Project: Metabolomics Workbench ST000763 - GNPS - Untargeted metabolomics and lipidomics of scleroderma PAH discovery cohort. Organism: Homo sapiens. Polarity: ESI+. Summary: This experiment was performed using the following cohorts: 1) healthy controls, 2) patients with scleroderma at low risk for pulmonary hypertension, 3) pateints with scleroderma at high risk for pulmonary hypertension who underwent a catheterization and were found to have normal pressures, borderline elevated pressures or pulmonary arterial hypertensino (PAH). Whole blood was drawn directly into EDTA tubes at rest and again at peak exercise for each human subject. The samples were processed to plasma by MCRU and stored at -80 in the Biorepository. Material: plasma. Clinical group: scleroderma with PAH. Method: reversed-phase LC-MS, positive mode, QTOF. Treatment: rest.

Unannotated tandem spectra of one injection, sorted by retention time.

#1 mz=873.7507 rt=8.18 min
184.0728 14
786.5963 4
815.6997 100
873.7481 32

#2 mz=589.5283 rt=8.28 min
59.0629 19
571.5189 3
589.5287 100

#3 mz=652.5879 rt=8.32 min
264.2648 7
265.2652 7
337.2720 9
339.2848 28
353.3056 30
355.3207 9
604.6096 8
617.5485 100
634.6364 55
652.5936 91

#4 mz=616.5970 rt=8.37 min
262.2535 13
313.2748 9
314.2784 15
315.2794 9
341.3059 7
342.3106 11
343.3122 11
581.5423 90
598.5881 6
616.5927 100

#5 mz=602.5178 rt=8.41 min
59.0663 2
88.1129 58
133.0834 3
170.1131 4
212.1407 7
253.2751 2
254.2779 4
525.2111 5
584.5786 4
602.5161 100

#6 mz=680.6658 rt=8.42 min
59.0630 15
381.3017 6
383.3160 29
463.3800 23
491.4101 6
519.4412 20
604.6044 4
662.6469 3
663.4558 9
680.6622 100

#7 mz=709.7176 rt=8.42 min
88.1136 38
264.2693 4
282.2801 1
586.5908 1
604.6035 23
622.6138 9
632.6156 1
709.7166 100

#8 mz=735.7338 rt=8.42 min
88.1137 40
264.2683 4
612.6091 2
630.6181 25
648.6276 11
733.3820 1
735.7333 100

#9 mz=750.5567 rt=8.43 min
88.1131 15
102.1281 11
103.1321 1
264.2687 1
630.6170 4
631.6226 4
644.5960 3
649.6196 1
651.6301 1
750.5612 100

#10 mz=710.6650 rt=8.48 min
88.1132 100
89.1171 13
236.2379 5
250.2556 3
587.5956 6
604.5983 8
605.6020 50
623.6171 24
644.5982 4
666.5746 4

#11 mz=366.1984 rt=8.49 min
88.1128 48
201.0470 8
223.1062 3
265.1604 6
279.0924 100
331.2494 4
348.3233 3
366.2009 33

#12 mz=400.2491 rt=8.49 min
88.1132 100
102.1271 4
271.1564 12
313.1847 2
383.2487 2
383.2739 5
400.2509 59

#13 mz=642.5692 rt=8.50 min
313.2748 10
341.2977 7
369.3391 8
383.3158 8
397.3277 7
425.3580 6
537.4901 8
607.5601 100
625.5776 10
642.5765 99

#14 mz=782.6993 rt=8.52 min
102.1288 10
184.0725 57
467.4108 5
495.4356 5
509.4273 4
565.4851 4
723.4846 8
747.6064 5
765.5300 7
782.6932 100

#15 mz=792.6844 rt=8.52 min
88.1128 9
491.3709 6
493.3882 10
495.3997 5
519.4092 9
577.5179 4
603.5317 3
641.5541 3
775.6165 5
792.6746 100

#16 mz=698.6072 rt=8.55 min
135.1171 2
147.1139 2
161.1329 2
243.2086 2
295.2298 6
369.3515 83
662.6426 3
663.5717 11
680.6591 2
698.5997 100

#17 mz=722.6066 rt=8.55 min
88.1140 7
203.1773 5
243.2123 5
319.2206 7
369.3523 100
607.5712 24
631.6119 5
687.5892 10
705.4970 17
722.5985 93

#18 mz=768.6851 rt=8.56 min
88.1133 13
184.0738 6
282.2791 22
389.3038 20
495.4172 4
579.5371 6
627.5312 11
686.6218 4
706.6003 8
768.6830 100

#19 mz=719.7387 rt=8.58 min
88.1132 25
369.3525 1
370.3546 1
614.6268 1
632.6323 10
633.6171 1
651.6470 1
702.5502 1
702.5753 1
719.7380 100

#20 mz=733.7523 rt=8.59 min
102.1279 36
436.3488 5
544.4424 7
546.4518 7
572.4820 5
632.6299 37
648.6234 8
698.5955 13
716.5641 6
733.7527 100

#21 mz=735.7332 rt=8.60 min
88.1135 18
262.2560 2
264.2672 2
282.2824 2
618.6145 16
630.6196 12
636.6295 6
648.6319 6
718.5215 1
735.7308 100

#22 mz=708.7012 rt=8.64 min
59.0628 7
88.1127 7
386.3455 5
387.3509 3
412.3653 3
547.4644 3
645.6558 3
667.2415 7
690.6027 4
708.6982 100

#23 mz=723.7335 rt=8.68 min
88.1131 36
250.2529 1
264.2683 3
369.3507 9
370.3555 12
600.6038 2
618.6163 19
636.6297 8
688.5728 2
723.7324 100

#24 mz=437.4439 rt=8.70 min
88.1137 100
127.1462 4
149.0246 20
150.0250 11
167.0316 5
350.2214 8
350.3438 30
391.2891 5
392.2937 32
437.4486 65

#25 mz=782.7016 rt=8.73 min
102.1280 60
184.0725 100
461.3610 30
467.4081 14
509.4191 22
537.4542 16
565.4791 15
599.4940 20
623.5013 28
765.6082 19

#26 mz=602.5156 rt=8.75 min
88.1133 43
212.1364 1
380.9328 1
438.8434 1
525.2339 1
548.7865 1
567.3020 1
567.5568 1
585.5439 2
602.5203 100

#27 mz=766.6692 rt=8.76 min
88.1130 18
102.1282 3
308.2938 3
361.2752 2
766.6703 100

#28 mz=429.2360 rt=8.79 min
88.1131 11
149.0963 6
163.1116 9
165.0901 84
177.0879 7
191.1070 8
205.1217 15
219.1357 8
383.3273 9
429.2405 100

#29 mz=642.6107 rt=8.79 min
313.2731 3
341.3051 37
369.3355 3
607.5659 59
625.5784 3
642.6132 100

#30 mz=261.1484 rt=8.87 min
98.9754 100
99.9795 27
140.0003 65
141.0078 19
159.0359 22
159.9963 14
160.0415 13
201.0194 11
201.0667 35
219.1276 11

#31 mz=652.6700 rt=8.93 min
264.2685 10
265.2717 13
266.2761 5
616.6298 8
634.6418 100

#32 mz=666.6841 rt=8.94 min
59.0628 7
265.2732 6
279.2855 9
280.2997 7
313.2761 9
369.3501 40
575.5073 10
630.6433 14
631.5543 23
648.6588 100

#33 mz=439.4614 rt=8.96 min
88.1134 100
89.1152 3
102.1303 4
240.1546 9
352.1786 4
352.1971 4
352.3544 23
422.3461 18
439.4639 41

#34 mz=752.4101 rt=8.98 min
88.1129 5
647.6536 3
710.3790 2
711.3793 100
752.4077 20

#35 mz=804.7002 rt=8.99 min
88.1133 35
413.2657 99
414.2686 100
493.4281 53
547.4646 11
573.4827 26
575.5031 30
601.5187 19
745.4729 10
787.6422 12

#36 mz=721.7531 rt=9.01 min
88.1134 27
369.3513 3
370.3534 4
580.5475 2
622.6468 2
634.6497 11
635.6602 2
653.6619 3
686.6152 5
721.7523 100

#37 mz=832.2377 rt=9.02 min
221.0841 3
281.0533 5
355.0703 19
415.0400 2
429.0916 3
503.1088 3
575.5029 3
649.5148 2
772.6074 4
832.2394 100

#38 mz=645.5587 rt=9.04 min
147.1150 4
161.1319 2
183.2099 3
233.2236 3
259.2352 2
277.2139 5
313.2788 2
367.3350 9
369.3498 81
645.5599 100

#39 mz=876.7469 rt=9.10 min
261.2235 3
431.3910 6
559.4734 4
563.5029 10
577.5168 12
599.4975 5
603.5363 5
789.6136 3
841.7277 43
876.7596 100

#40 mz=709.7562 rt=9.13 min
88.1139 28
370.3520 6
371.3549 10
410.3705 6
521.4534 6
622.6502 12
650.6480 6
669.2260 9
674.6129 33
709.7497 100

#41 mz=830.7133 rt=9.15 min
88.1126 9
519.4397 7
521.4550 14
571.4741 2
573.4832 2
575.5095 2
599.5043 11
601.5126 2
813.6617 5
830.7057 100

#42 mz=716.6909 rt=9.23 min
59.0634 24
716.6919 100

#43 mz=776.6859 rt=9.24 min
88.1128 14
360.3485 12
574.4965 5
640.6313 100
675.6611 9
675.6762 8
716.5479 7
758.6188 5
758.7148 8
759.7222 6

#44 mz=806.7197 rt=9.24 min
88.1135 22
495.4387 4
521.4562 4
547.4719 3
549.4871 8
575.5024 33
577.5175 4
603.5336 3
702.5991 9
806.7170 100

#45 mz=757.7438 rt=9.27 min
100.1122 15
184.0755 3
337.2403 4
338.2491 3
389.2492 2
697.5935 10
739.6326 1
740.6425 1
741.6042 1
757.7404 100

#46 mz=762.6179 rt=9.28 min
463.3791 71
465.3945 100
467.4090 18
491.4103 37
517.4229 22
545.4561 27
547.4711 15
573.4884 28
601.5193 68
745.6346 22

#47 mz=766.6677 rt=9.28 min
88.1141 9
102.1296 5
184.0724 1
491.3968 1
520.4318 1
661.6723 2
681.6205 14
749.6262 5
764.2162 1
766.6717 100

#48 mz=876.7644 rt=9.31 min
88.1139 3
575.5005 3
577.5109 13
579.4995 5
589.5104 3
603.5231 9
617.5170 3
791.6208 2
859.7292 3
876.7654 100

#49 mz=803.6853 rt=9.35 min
59.0630 5
413.2652 95
743.4557 4
785.7456 7
803.6868 100

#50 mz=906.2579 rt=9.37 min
221.0838 2
281.0508 3
295.1041 1
341.0177 4
355.0711 9
429.0895 13
503.1020 2
577.1152 1
889.2451 2
906.2554 100

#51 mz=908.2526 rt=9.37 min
355.0707 3
429.0875 6
430.0865 3
431.0829 6
573.4933 2
597.4852 22
599.5026 19
601.5238 3
891.7040 9
908.2520 100

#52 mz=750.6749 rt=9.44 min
88.1131 13
451.3774 3
453.3915 3
477.3901 6
479.4103 5
493.4248 3
505.4294 2
521.4535 2
549.4874 20
750.6689 100

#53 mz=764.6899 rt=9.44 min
102.1283 56
465.3954 14
467.4114 18
493.4248 100
496.4472 18
519.4420 23
521.4591 27
547.4745 49
575.5033 20
579.5344 56

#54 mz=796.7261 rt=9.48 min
88.1130 3
102.1286 21
184.0698 4
197.0804 4
523.4576 7
537.4832 3
646.4898 2
745.5172 4
747.5020 3
796.7335 100

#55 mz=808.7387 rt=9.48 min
88.1136 38
184.0725 1
521.4552 3
523.4713 2
535.4387 1
549.4851 8
577.5173 24
791.6672 1
808.7317 100

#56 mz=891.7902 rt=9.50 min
572.4699 26
577.5190 16
578.5227 29
591.4972 49
592.5002 100
596.4705 17
604.5319 28
617.5138 23
618.5164 54
874.7347 49

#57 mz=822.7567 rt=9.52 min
100.1135 1
102.1285 19
542.4866 1
549.4874 2
735.5685 2
744.6154 1
805.6646 2
805.7638 1
805.7926 1
822.7469 100

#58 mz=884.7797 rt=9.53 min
549.4858 3
573.4864 40
575.5015 100
587.4678 2
611.4620 5
625.5163 2
849.6936 3
867.7044 29

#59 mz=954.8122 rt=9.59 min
88.1129 26
184.0730 12
796.6385 23
796.6661 10
847.5471 23
869.6428 23
869.6702 28
871.6846 10
872.6802 100
896.6870 24

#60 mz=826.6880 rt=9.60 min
479.4032 2
481.4250 2
507.4359 2
522.5166 2
527.4093 11
529.4288 2
542.4826 2
603.5372 16
809.6746 2
826.6959 100
